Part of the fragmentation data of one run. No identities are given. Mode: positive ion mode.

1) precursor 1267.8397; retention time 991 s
471.370 (9)
745.533 (10)
905.431 (11)
1023.592 (11)
1041.264 (13)
1070.942 (11)
1079.823 (19)
1135.592 (22)
1163.809 (10)
1191.788 (86)
1203.697 (17)
1209.435 (9)
1210.758 (31)
1211.791 (100)

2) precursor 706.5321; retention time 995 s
184.074 (100)
185.078 (27)
186.079 (12)

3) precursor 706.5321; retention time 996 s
184.028 (100)
185.042 (28)
186.020 (15)

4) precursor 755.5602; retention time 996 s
184.074 (100)
185.078 (13)
222.015 (16)
272.299 (7)
359.331 (4)
570.551 (58)

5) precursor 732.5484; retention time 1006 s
184.027 (100)
185.024 (29)
186.017 (11)

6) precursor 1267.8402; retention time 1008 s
622.529 (33)
752.696 (24)
787.702 (49)
852.398 (27)
984.302 (60)
985.660 (26)
988.692 (28)
1011.576 (29)
1041.037 (54)
1041.693 (100)
1097.641 (75)
1098.277 (24)
1153.660 (35)
1210.929 (41)

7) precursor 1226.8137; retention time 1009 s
209.117 (18)
219.175 (14)
237.113 (100)
293.176 (27)
506.371 (8)
527.304 (12)
819.482 (8)
821.516 (8)
870.227 (9)
931.616 (8)
1093.423 (7)
1105.546 (10)
1144.816 (7)
1186.401 (12)

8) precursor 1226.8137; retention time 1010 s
931.607 (8)
985.389 (9)
1041.437 (55)
1096.554 (16)
1097.593 (100)
1153.145 (77)
1153.769 (94)

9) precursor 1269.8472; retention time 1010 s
529.330 (13)
820.638 (14)
899.640 (15)
929.776 (26)
931.515 (50)
932.734 (38)
962.493 (14)
985.569 (33)
986.760 (99)
1041.893 (47)
1042.750 (90)
1098.691 (100)
1154.565 (28)
1155.776 (16)

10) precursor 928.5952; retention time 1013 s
286.977 (19)
524.216 (34)
546.400 (20)
550.141 (18)
576.420 (16)
624.275 (11)
645.432 (12)
752.406 (16)
841.500 (12)
892.979 (19)
896.640 (32)
910.782 (55)
911.878 (27)
928.605 (100)

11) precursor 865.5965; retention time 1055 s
341.396 (7)
545.023 (4)
561.388 (5)
679.697 (17)
680.726 (100)
681.535 (5)
724.285 (7)
740.531 (7)
767.635 (6)
780.504 (14)
807.577 (5)
847.044 (12)
847.795 (12)

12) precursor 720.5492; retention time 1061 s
184.051 (100)
185.060 (23)
186.062 (7)
596.517 (6)
702.595 (7)

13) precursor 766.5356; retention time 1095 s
95.086 (5)
133.087 (5)
146.983 (82)
184.074 (100)
339.291 (6)
340.295 (9)
341.298 (6)
561.491 (35)
583.473 (68)
625.514 (23)
707.468 (21)
766.546 (8)

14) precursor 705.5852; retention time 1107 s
184.074 (100)
185.078 (29)
186.079 (12)

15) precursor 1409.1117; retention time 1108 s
703.571 (56)
705.957 (7)
706.596 (70)
720.558 (9)
889.547 (100)

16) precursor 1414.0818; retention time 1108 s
706.617 (63)
707.598 (100)
708.580 (52)
720.594 (7)
721.638 (13)
722.623 (9)
890.624 (6)
891.717 (4)
1354.975 (6)

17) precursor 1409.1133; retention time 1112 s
703.618 (32)
704.577 (57)
705.585 (34)
706.560 (50)
707.534 (86)
708.500 (37)
717.637 (5)
721.494 (11)
722.466 (5)
888.938 (15)
889.727 (53)
890.678 (100)
891.669 (57)

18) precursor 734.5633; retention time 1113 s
184.016 (100)
184.991 (27)
186.003 (11)

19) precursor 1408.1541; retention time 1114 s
703.618 (80)
704.605 (100)
705.617 (63)
717.781 (5)
886.670 (35)
887.724 (78)
888.730 (46)

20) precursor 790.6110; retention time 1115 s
184.031 (36)
262.319 (9)
591.566 (8)
604.648 (6)
605.562 (48)
610.624 (11)
628.938 (5)
649.523 (100)
731.581 (7)
732.574 (52)

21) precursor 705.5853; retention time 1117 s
184.074 (100)
185.078 (28)
186.079 (11)

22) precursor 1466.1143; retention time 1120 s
731.977 (4)
732.646 (59)
733.596 (100)
734.565 (55)
746.610 (7)
747.594 (14)
748.580 (9)
916.645 (6)
917.641 (4)
1407.097 (5)

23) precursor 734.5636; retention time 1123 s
184.001 (100)
185.011 (31)
186.025 (11)

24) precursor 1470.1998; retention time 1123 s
732.523 (76)
737.999 (9)
738.642 (50)
746.498 (7)
915.488 (100)

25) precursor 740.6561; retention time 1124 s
184.051 (100)
185.051 (32)
186.031 (11)
722.700 (16)

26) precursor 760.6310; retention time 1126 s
146.983 (13)
184.074 (96)
185.078 (23)
186.079 (8)
577.567 (100)
701.560 (55)
760.636 (5)

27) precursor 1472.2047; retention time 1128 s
732.582 (48)
733.564 (89)
734.559 (46)
738.568 (39)
739.646 (71)
740.622 (40)
746.554 (5)
747.572 (10)
748.649 (4)
915.598 (56)
916.642 (100)
917.600 (68)

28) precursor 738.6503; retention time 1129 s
184.102 (100)
185.105 (17)
721.725 (15)

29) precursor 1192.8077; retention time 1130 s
785.493 (23)
841.525 (29)
895.252 (17)
897.647 (31)
989.473 (33)
1006.820 (30)
1007.515 (89)
1045.670 (55)
1062.397 (36)
1063.400 (100)
1101.712 (24)
1117.999 (19)
1118.955 (45)
1119.595 (61)

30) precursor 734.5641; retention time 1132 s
184.036 (100)
185.053 (29)
186.062 (12)
482.502 (5)

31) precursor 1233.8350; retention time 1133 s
476.417 (36)
696.588 (52)
755.476 (6)
758.729 (16)
759.591 (22)
780.492 (51)
782.355 (32)
804.710 (96)
942.943 (100)
989.749 (22)
1069.012 (16)
1090.981 (66)
1175.840 (13)
1189.932 (18)

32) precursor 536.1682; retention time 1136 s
149.046 (37)
167.056 (21)
221.086 (7)
223.065 (10)
239.096 (8)
281.053 (33)
299.063 (100)
341.020 (5)
344.978 (18)
359.031 (16)
415.039 (42)

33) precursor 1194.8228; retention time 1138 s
563.322 (22)
619.417 (31)
675.479 (50)
729.209 (82)
731.530 (70)
784.508 (64)
785.473 (58)
787.575 (15)
839.612 (16)
841.154 (100)
843.570 (13)
897.042 (57)
899.694 (13)
952.498 (8)

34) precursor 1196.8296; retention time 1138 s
219.176 (60)
220.179 (30)
563.231 (73)
564.234 (100)
565.237 (51)
619.294 (37)
620.297 (64)
621.300 (35)
676.360 (68)
677.363 (46)
732.423 (75)
733.426 (61)
845.552 (30)
901.615 (34)

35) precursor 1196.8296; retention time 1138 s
676.483 (43)
729.510 (49)
730.413 (65)
731.446 (58)
732.534 (64)
733.541 (30)
785.096 (87)
786.367 (97)
787.457 (45)
840.939 (86)
842.328 (100)
843.404 (44)
897.460 (29)
898.420 (49)

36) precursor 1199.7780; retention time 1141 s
732.472 (5)
733.511 (6)
734.589 (4)
787.582 (5)
788.573 (7)
789.528 (4)
843.477 (6)
844.397 (6)
845.339 (7)
899.782 (14)
900.738 (8)
921.747 (100)
922.726 (59)

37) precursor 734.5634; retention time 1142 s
184.011 (100)
184.989 (29)
185.994 (12)

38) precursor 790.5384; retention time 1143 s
605.610 (28)
649.607 (100)
650.222 (47)

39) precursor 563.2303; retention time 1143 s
149.020 (21)
159.052 (22)
171.079 (15)
189.083 (10)
201.072 (28)
213.084 (18)
219.078 (8)
231.092 (37)
249.095 (39)
349.127 (8)
379.166 (17)
397.158 (31)
415.182 (19)
457.181 (100)

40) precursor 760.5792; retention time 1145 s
184.032 (100)
185.027 (23)
186.119 (10)
701.624 (13)

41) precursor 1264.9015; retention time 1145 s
579.520 (15)
633.454 (22)
689.417 (13)
745.363 (70)
799.362 (38)
801.703 (41)
854.764 (12)
855.460 (21)
857.831 (33)
911.493 (24)
966.301 (38)
967.497 (100)
969.831 (10)
1023.582 (48)

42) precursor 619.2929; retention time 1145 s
149.029 (11)
163.125 (13)
201.127 (11)
205.130 (26)
231.128 (17)
249.131 (17)
287.158 (13)
305.200 (12)
379.197 (13)
397.173 (20)
453.256 (18)
457.211 (100)
513.263 (33)
563.259 (17)

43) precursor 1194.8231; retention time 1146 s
563.323 (23)
619.384 (30)
675.460 (48)
728.128 (13)
729.275 (71)
731.511 (74)
783.654 (12)
784.787 (51)
785.432 (53)
787.544 (15)
841.097 (100)
897.208 (50)
899.675 (13)
953.303 (11)

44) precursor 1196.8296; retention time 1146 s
219.175 (60)
220.179 (31)
563.232 (66)
564.234 (100)
565.236 (45)
620.295 (65)
621.300 (33)
675.357 (34)
676.358 (63)
677.361 (42)
732.423 (72)
733.425 (66)
788.490 (32)
901.613 (36)

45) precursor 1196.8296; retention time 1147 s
676.392 (39)
729.373 (40)
730.304 (70)
731.368 (63)
732.441 (62)
733.424 (45)
785.272 (63)
786.257 (100)
787.284 (66)
841.203 (53)
842.311 (96)
843.324 (55)
898.358 (42)
899.338 (42)

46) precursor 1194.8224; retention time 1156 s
563.203 (26)
619.270 (42)
675.352 (59)
727.820 (17)
729.144 (100)
731.389 (92)
784.517 (57)
785.346 (95)
787.504 (21)
840.513 (43)
841.303 (98)
896.303 (26)
897.290 (55)
899.557 (19)

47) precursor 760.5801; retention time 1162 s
184.074 (100)
185.078 (21)
186.079 (8)

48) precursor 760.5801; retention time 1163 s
184.068 (100)
185.062 (21)
186.051 (8)
413.300 (6)
441.311 (5)
478.284 (17)
506.325 (11)
701.555 (12)
717.523 (6)

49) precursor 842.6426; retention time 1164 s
146.982 (21)
167.982 (5)
184.075 (48)
219.177 (6)
475.219 (5)
477.235 (5)
478.236 (5)
637.519 (11)
657.585 (8)
659.504 (60)
701.560 (5)
760.491 (100)
783.501 (10)
784.492 (11)

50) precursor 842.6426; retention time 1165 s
558.317 (8)
560.303 (5)
656.759 (8)
657.576 (39)
659.443 (12)
660.568 (4)
701.533 (30)
760.492 (82)
761.516 (9)
782.551 (9)
783.471 (100)
784.524 (79)

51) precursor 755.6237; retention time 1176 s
184.039 (100)
185.035 (29)
186.033 (11)
696.526 (8)

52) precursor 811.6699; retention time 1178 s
183.994 (17)
208.040 (5)
528.303 (5)
529.317 (9)
714.642 (17)
725.667 (4)
752.883 (13)
753.608 (100)
754.376 (4)
794.710 (7)

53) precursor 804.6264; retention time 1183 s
184.145 (5)
605.578 (52)
619.622 (82)
631.694 (8)
663.558 (30)
745.390 (11)
746.608 (100)
786.756 (6)

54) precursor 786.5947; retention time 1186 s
184.074 (100)
185.078 (20)
186.079 (6)

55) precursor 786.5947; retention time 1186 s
183.990 (100)
185.003 (22)
186.006 (6)
504.247 (5)
727.446 (6)
743.513 (4)

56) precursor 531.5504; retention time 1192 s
105.001 (4)
259.314 (11)
271.314 (100)
289.324 (18)

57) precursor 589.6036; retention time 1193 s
149.036 (9)
247.239 (10)
251.147 (8)
265.301 (18)
277.248 (11)
311.236 (10)
339.318 (16)
483.402 (7)
513.651 (62)
515.505 (16)
530.742 (14)
531.581 (100)
534.042 (11)
571.565 (8)

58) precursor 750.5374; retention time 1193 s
93.071 (6)
184.075 (10)
185.078 (5)
266.287 (10)
267.289 (16)
268.293 (5)
283.266 (6)
364.263 (16)
365.267 (17)
366.267 (7)
385.277 (43)
386.279 (100)
387.282 (73)
732.528 (7)

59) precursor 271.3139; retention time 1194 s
82.096 (100)
93.092 (23)
94.030 (9)
95.095 (7)
99.036 (5)
121.149 (39)
122.104 (12)
124.077 (5)
165.064 (27)
229.239 (18)
253.191 (7)

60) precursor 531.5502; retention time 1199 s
105.001 (7)
172.855 (6)
259.313 (15)
271.314 (100)
289.326 (16)
430.710 (4)

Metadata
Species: Homo sapiens
Mass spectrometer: LTQ Orbitrap Velos
Treatment: viral protein NSP1 plasmid
Time: 48 h
Material: cells
Strain: HEK293T
Data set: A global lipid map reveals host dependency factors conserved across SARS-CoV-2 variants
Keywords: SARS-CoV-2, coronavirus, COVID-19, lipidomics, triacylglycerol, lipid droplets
